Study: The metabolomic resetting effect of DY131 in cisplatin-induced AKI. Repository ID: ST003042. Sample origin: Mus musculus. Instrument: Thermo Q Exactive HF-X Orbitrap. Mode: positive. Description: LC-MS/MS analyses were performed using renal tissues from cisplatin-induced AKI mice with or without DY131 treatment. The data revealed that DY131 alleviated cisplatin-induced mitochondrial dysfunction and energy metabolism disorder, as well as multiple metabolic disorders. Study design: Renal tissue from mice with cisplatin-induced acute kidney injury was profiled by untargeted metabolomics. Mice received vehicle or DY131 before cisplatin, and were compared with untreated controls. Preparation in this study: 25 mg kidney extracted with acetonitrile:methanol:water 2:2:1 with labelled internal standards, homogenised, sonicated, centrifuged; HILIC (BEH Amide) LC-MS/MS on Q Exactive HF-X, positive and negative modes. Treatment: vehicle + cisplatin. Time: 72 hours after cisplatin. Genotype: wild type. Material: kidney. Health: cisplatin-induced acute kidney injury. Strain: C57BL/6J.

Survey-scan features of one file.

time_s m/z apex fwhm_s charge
231 237.2 5.0e4 17 -
231 152.1 4.5e4 5 -
231 230.1 3.6e4 4 -
232 397.3 1.5e5 4 -
232 422.2 1.3e5 10 -
232 140.1 6.2e4 9 -
232 163.1 4.6e4 7 -
232 173.1 4.1e4 6 -
232 139.1 4.0e4 6 -
233 288.2 3.0e5 5 -
233 384.3 2.0e5 5 -
233 153.1 1.5e5 6 -
233 135.1 7.6e4 5 -
233 134.0 7.3e4 6 -
233 787.6 4.0e4 6 -
233 252.2 3.7e4 7 -
233 212.2 3.5e4 6 -
233 127.1 3.4e4 9 -
233 106.1 3.3e4 5 -
233 109.1 2.6e4 6 -
234 200.1 1.6e5 4 -
234 322.2 4.2e4 9 -
235 84.1 3.8e5 32 -
235 540.4 3.5e5 3 -
235 266.1 2.0e5 4 -
235 225.0 5.8e4 8 -
236 292.1 1.8e5 11 -
236 170.1 1.3e5 6 -
237 327.1 2.9e5 5 -
237 119.0 2.4e5 5 -
237 214.1 2.1e5 6 -
237 556.1 1.9e5 5 -
237 408.1 1.4e5 5 -
237 94.0 1.2e5 5 -
237 246.2 8.7e4 6 -
237 74.1 6.8e4 7 -
238 484.3 3.1e5 4 -
238 512.3 2.1e5 3 -
238 377.1 1.7e5 5 -
238 268.1 1.6e5 9 -
238 177.1 1.2e5 40 -
239 360.3 2.9e5 4 1
239 101.1 2.1e5 62 -
239 83.1 2.0e5 28 -
239 187.1 5.7e4 57 -
240 332.1 3.4e5 10 -
240 450.1 1.2e5 4 -
240 188.1 1.1e5 7 -
240 209.2 5.1e4 22 -
241 782.6 4.3e5 10 -
241 786.6 2.3e5 5 -
241 226.2 2.1e5 26 -
241 252.1 1.1e5 6 -
241 234.2 8.1e4 3 -
241 211.0 7.6e4 5 -
241 627.5 6.2e4 11 -
241 115.1 6.1e4 18 -
242 216.1 3.2e5 6 1
242 176.1 3.0e5 5 -
242 490.3 8.8e4 6 -
242 160.1 7.4e4 14 -
242 194.2 6.8e4 48 -
242 139.1 3.8e4 7 -
243 190.1 1.3e5 4 -
243 230.1 6.1e4 7 -
243 107.0 3.3e4 9 -
244 172.1 9.2e4 7 -
244 288.2 6.8e4 5 -
244 121.1 2.9e4 7 -
245 108.1 1.5e5 49 -
245 276.1 4.1e4 6 -
245 122.5 3.0e4 5 -
247 264.1 1.9e5 4 -
247 333.1 1.1e5 14 1
247 164.1 3.4e4 16 -
247 243.1 2.2e4 6 -
248 139.0 2.1e5 6 -
248 225.1 1.6e5 4 -
248 244.0 1.6e5 4 -
248 330.2 1.4e5 4 -
248 118.1 7.7e4 10 -
248 180.1 6.0e4 7 -
248 238.1 5.7e4 10 -
248 149.0 5.1e4 5 -
248 228.1 5.1e4 6 -
248 195.0 3.8e4 18 -
248 100.0 3.7e5 10 -
248 200.1 2.6e5 8 -
248 148.0 1.6e5 9 -
249 80.0 4.4e4 20 -
249 310.2 3.0e4 6 -
250 806.6 2.5e5 8 -
250 332.2 2.2e5 4 -
250 311.1 5.4e4 6 -
251 81.0 4.2e4 22 -
252 125.1 2.5e5 5 -
252 174.0 2.1e5 4 -
252 131.1 1.7e5 4 -
252 190.0 1.5e5 6 -
252 143.1 1.3e5 5 -
